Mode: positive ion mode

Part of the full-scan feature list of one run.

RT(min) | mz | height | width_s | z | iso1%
10.17 | 201.012 | 7.2e0 | 12 | - | -
10.19 | 161.966 | 1.0e1 | 13 | - | -
10.20 | 318.298 | 2.4e1 | 8 | - | -
10.20 | 350.248 | 1.4e1 | 3 | - | -
10.20 | 178.036 | 1.0e1 | 6 | - | -
10.22 | 253.216 | 2.3e1 | 12 | - | -
10.22 | 181.928 | 1.8e1 | 8 | - | -
10.22 | 153.128 | 1.4e1 | 28 | - | -
10.22 | 252.850 | 1.3e1 | 7 | - | -
10.24 | 297.235 | 2.2e1 | 11 | - | -
10.24 | 183.925 | 1.6e1 | 14 | - | -
10.24 | 209.184 | 1.3e1 | 11 | - | -
10.24 | 298.245 | 7.3e0 | 8 | - | -
10.24 | 270.884 | 5.1e0 | 8 | - | -
10.25 | 184.922 | 2.4e1 | 10 | - | -
10.25 | 389.800 | 7.9e0 | 7 | - | -
10.25 | 308.889 | 6.1e0 | 7 | - | -
10.27 | 245.875 | 2.4e1 | 7 | - | -
10.27 | 102.091 | 1.1e1 | 8 | - | -
10.29 | 101.068 | 1.5e1 | 8 | - | -
10.29 | 199.172 | 8.1e0 | 11 | - | -
10.31 | 151.095 | 1.4e1 | 7 | - | -
10.32 | 313.906 | 1.7e1 | 19 | - | -
10.34 | 124.960 | 1.9e1 | 18 | - | -
10.34 | 119.958 | 1.7e1 | 16 | - | -
10.34 | 109.970 | 1.3e1 | 10 | - | -
10.34 | 350.261 | 1.2e1 | 8 | - | -
10.34 | 106.515 | 8.1e0 | 10 | - | -
10.36 | 187.921 | 2.0e1 | 7 | - | -
10.36 | 109.966 | 1.1e1 | 11 | - | -
10.36 | 100.185 | 5.8e0 | 5 | - | -
10.37 | 185.922 | 2.4e1 | 12 | - | -
10.37 | 116.967 | 1.8e1 | 12 | - | -
10.37 | 303.879 | 1.6e1 | 11 | - | -
10.37 | 160.979 | 8.1e0 | 6 | - | -
10.39 | 420.328 | 9.1e0 | 7 | - | -
10.39 | 108.907 | 5.1e0 | 8 | - | -
10.41 | 390.319 | 2.1e1 | 11 | - | -
10.41 | 111.972 | 1.7e1 | 18 | - | -
10.42 | 291.882 | 1.9e1 | 7 | - | -
10.42 | 250.866 | 1.5e1 | 16 | - | -
10.42 | 381.261 | 1.0e1 | 10 | - | -
10.42 | 100.363 | 9.1e0 | 14 | - | -
10.44 | 114.960 | 2.1e1 | 7 | - | -
10.46 | 159.965 | 1.9e1 | 12 | - | -
10.46 | 306.881 | 1.7e1 | 8 | - | -
10.46 | 259.853 | 1.3e1 | 11 | - | -
10.46 | 128.032 | 1.2e1 | 9 | - | -
10.46 | 404.341 | 7.1e0 | 8 | - | -
10.46 | 106.904 | 7.1e0 | 4 | - | -
10.46 | 131.971 | 4.1e0 | 11 | - | -
10.48 | 181.926 | 2.4e1 | 13 | - | -
10.48 | 242.888 | 1.5e1 | 22 | - | -
10.48 | 100.919 | 5.2e0 | 8 | - | -
10.51 | 101.069 | 2.0e1 | 16 | - | -
10.53 | 111.520 | 1.3e1 | 13 | - | -
10.53 | 297.078 | 1.2e1 | 15 | - | -
10.54 | 181.123 | 1.4e1 | 8 | - | -
10.56 | 144.978 | 1.5e1 | 6 | - | -
10.56 | 272.888 | 1.0e1 | 15 | - | -
10.58 | 185.988 | 1.9e1 | 29 | - | -
10.58 | 267.900 | 1.5e1 | 13 | - | -
10.58 | 118.960 | 1.2e1 | 8 | - | -
10.58 | 188.983 | 8.6e0 | 21 | - | -
10.58 | 239.892 | 6.7e0 | 13 | - | -
10.59 | 155.000 | 1.6e1 | 13 | - | -
10.59 | 252.852 | 1.0e1 | 9 | - | -
10.59 | 110.981 | 8.1e0 | 8 | - | -
10.61 | 185.985 | 2.5e1 | 26 | - | -
10.61 | 185.922 | 2.2e1 | 5 | - | -
10.61 | 184.920 | 1.7e1 | 10 | - | -
10.61 | 130.963 | 1.6e1 | 12 | - | -
10.61 | 103.964 | 1.2e1 | 9 | - | -
10.61 | 300.862 | 1.1e1 | 5 | - | -
10.61 | 299.868 | 6.1e0 | 10 | - | -
10.63 | 250.858 | 1.6e1 | 9 | - | -
10.63 | 293.202 | 1.3e1 | 8 | - | -
10.65 | 391.280 | 1.7e1 | 11 | - | -
10.65 | 142.959 | 1.5e1 | 7 | - | -
10.65 | 368.293 | 1.3e1 | 10 | - | -
10.65 | 112.517 | 1.2e1 | 14 | - | -
10.66 | 141.989 | 1.5e1 | 10 | - | -
10.66 | 313.904 | 1.5e1 | 12 | - | -
10.66 | 306.888 | 1.4e1 | 13 | - | -
10.68 | 119.957 | 1.4e1 | 11 | - | -
10.68 | 189.925 | 1.3e1 | 8 | - | -
10.68 | 476.276 | 1.1e1 | 5 | - | -
10.68 | 183.921 | 1.1e1 | 7 | - | -
10.68 | 100.753 | 6.1e0 | 11 | - | -
10.70 | 149.931 | 1.9e1 | 10 | - | -
10.70 | 291.887 | 1.8e1 | 9 | - | -
10.70 | 159.969 | 1.2e1 | 15 | - | -
10.71 | 178.990 | 1.8e1 | 24 | - | -
10.71 | 155.003 | 1.5e1 | 6 | - | -
10.71 | 244.887 | 1.0e1 | 8 | - | -
10.73 | 174.959 | 1.2e1 | 12 | - | -
10.73 | 106.906 | 1.0e1 | 22 | - | -
10.75 | 258.886 | 1.4e1 | 8 | - | -
10.75 | 102.005 | 1.0e1 | 5 | - | -
10.75 | 179.065 | 8.1e0 | 11 | - | -
10.75 | 133.929 | 6.2e0 | 5 | - | -
10.76 | 108.962 | 2.0e1 | 26 | - | -
10.76 | 256.914 | 9.1e0 | 6 | - | -
10.76 | 100.340 | 7.8e0 | 8 | - | -
10.78 | 298.078 | 1.0e1 | 10 | - | -
10.80 | 179.071 | 1.2e1 | 15 | - | -
10.80 | 100.100 | 1.1e1 | 6 | - | -
10.82 | 108.514 | 1.7e1 | 27 | - | -
10.82 | 100.546 | 5.2e0 | 11 | - | -
10.83 | 297.084 | 2.0e1 | 16 | - | -
10.83 | 156.989 | 2.0e1 | 19 | - | -
10.83 | 160.980 | 9.1e0 | 7 | - | -
10.83 | 300.863 | 5.1e0 | 10 | - | -
10.83 | 392.281 | 5.1e0 | 8 | - | -
10.85 | 111.969 | 1.4e1 | 15 | - | -
10.85 | 118.963 | 9.1e0 | 11 | - | -
10.87 | 185.921 | 2.1e1 | 20 | - | -
10.87 | 109.967 | 1.3e1 | 20 | - | -
10.87 | 102.089 | 1.2e1 | 7 | - | -
10.88 | 116.970 | 1.4e1 | 8 | - | -
10.88 | 161.972 | 8.1e0 | 8 | - | -
10.88 | 102.012 | 7.1e0 | 7 | - | -
10.90 | 128.951 | 2.2e1 | 16 | - | -
10.90 | 100.725 | 4.7e0 | 11 | - | -
10.92 | 153.959 | 1.8e1 | 16 | - | -
10.92 | 284.900 | 1.2e1 | 17 | - | -
10.92 | 303.884 | 1.2e1 | 6 | - | -
10.92 | 100.083 | 7.1e0 | 7 | - | -
10.93 | 125.965 | 2.4e1 | 40 | - | -
10.93 | 119.957 | 2.2e1 | 6 | - | -
10.97 | 223.067 | 7.2e0 | 9 | - | -
10.97 | 100.346 | 7.1e0 | 12 | - | -
10.99 | 101.073 | 2.1e1 | 12 | - | -
10.99 | 256.908 | 1.0e1 | 7 | - | -
10.99 | 211.431 | 9.1e0 | 17 | - | -
10.99 | 109.515 | 5.1e0 | 8 | - | -
11.00 | 155.007 | 1.3e1 | 6 | - | -
11.00 | 110.014 | 1.1e1 | 9 | - | -
11.00 | 272.883 | 1.0e1 | 9 | - | -
11.00 | 101.233 | 6.1e0 | 10 | - | -
11.02 | 258.897 | 1.3e1 | 9 | - | -
11.02 | 171.145 | 1.1e1 | 18 | - | -
11.02 | 108.905 | 9.1e0 | 6 | - | -
11.02 | 223.988 | 7.5e0 | 9 | - | -
11.04 | 130.967 | 1.7e1 | 56 | - | -
11.04 | 215.889 | 9.1e0 | 8 | - | -
11.04 | 221.081 | 4.1e0 | 9 | - | -
11.07 | 391.286 | 1.8e1 | 16 | - | -
11.07 | 183.924 | 1.2e1 | 9 | - | -
11.07 | 100.434 | 8.8e0 | 12 | - | -
11.07 | 135.925 | 6.1e0 | 11 | - | -
11.09 | 112.961 | 2.3e1 | 12 | - | -
11.09 | 185.925 | 1.9e1 | 18 | - | -
11.09 | 153.958 | 1.7e1 | 11 | - | -
11.09 | 126.965 | 1.2e1 | 9 | - | -
11.09 | 256.855 | 6.9e0 | 8 | - | -
11.10 | 124.960 | 1.8e1 | 45 | - | -
11.10 | 291.884 | 1.5e1 | 5 | - | -
11.10 | 103.957 | 1.1e1 | 7 | - | -
11.12 | 102.009 | 1.1e1 | 11 | - | -
11.12 | 672.266 | 1.0e1 | 12 | - | -
11.12 | 102.125 | 8.5e0 | 9 | - | -
11.12 | 263.890 | 7.1e0 | 7 | - | -
11.14 | 149.020 | 9.1e0 | 8 | - | -
11.14 | 146.951 | 6.1e0 | 5 | - | -
11.14 | 299.080 | 5.1e0 | 9 | - | -
11.16 | 187.921 | 2.1e1 | 10 | - | -
11.16 | 284.912 | 1.6e1 | 4 | - | -
11.16 | 159.969 | 1.2e1 | 11 | - | -
11.16 | 100.333 | 7.1e0 | 7 | - | -
11.16 | 200.203 | 5.1e0 | 5 | - | -
11.17 | 114.967 | 2.3e1 | 12 | - | -
11.17 | 185.988 | 1.9e1 | 14 | - | -
11.17 | 119.960 | 1.7e1 | 12 | - | -
11.17 | 153.125 | 1.3e1 | 45 | - | -
11.17 | 111.973 | 1.3e1 | 16 | - | -
11.17 | 223.984 | 1.2e1 | 23 | - | -
11.17 | 110.971 | 1.2e1 | 8 | - | -
11.19 | 102.506 | 2.5e1 | 33 | - | -
11.19 | 100.868 | 7.1e0 | 9 | - | -
11.19 | 266.895 | 6.1e0 | 11 | - | -
11.21 | 113.014 | 1.7e1 | 19 | - | -
11.21 | 102.091 | 1.5e1 | 8 | - | -
11.21 | 101.164 | 6.7e0 | 9 | - | -
11.22 | 478.286 | 1.6e1 | 8 | - | -
11.22 | 189.928 | 1.6e1 | 9 | - | -
11.22 | 103.960 | 1.2e1 | 9 | - | -
11.24 | 289.847 | 8.5e0 | 12 | - | -
11.24 | 165.985 | 5.6e0 | 9 | - | -
11.26 | 248.863 | 1.4e1 | 8 | - | -
11.26 | 100.923 | 7.8e0 | 14 | - | -
11.26 | 118.965 | 7.1e0 | 8 | - | -
11.27 | 295.881 | 1.1e1 | 11 | - | -
11.27 | 131.975 | 6.1e0 | 6 | - | -
11.29 | 246.874 | 1.1e1 | 7 | - | -
11.33 | 149.025 | 1.2e1 | 13 | - | -
11.33 | 109.512 | 8.6e0 | 8 | - | -
11.34 | 155.004 | 1.6e1 | 8 | - | -
11.36 | 297.085 | 1.9e1 | 8 | - | -
11.36 | 156.989 | 1.7e1 | 9 | - | -
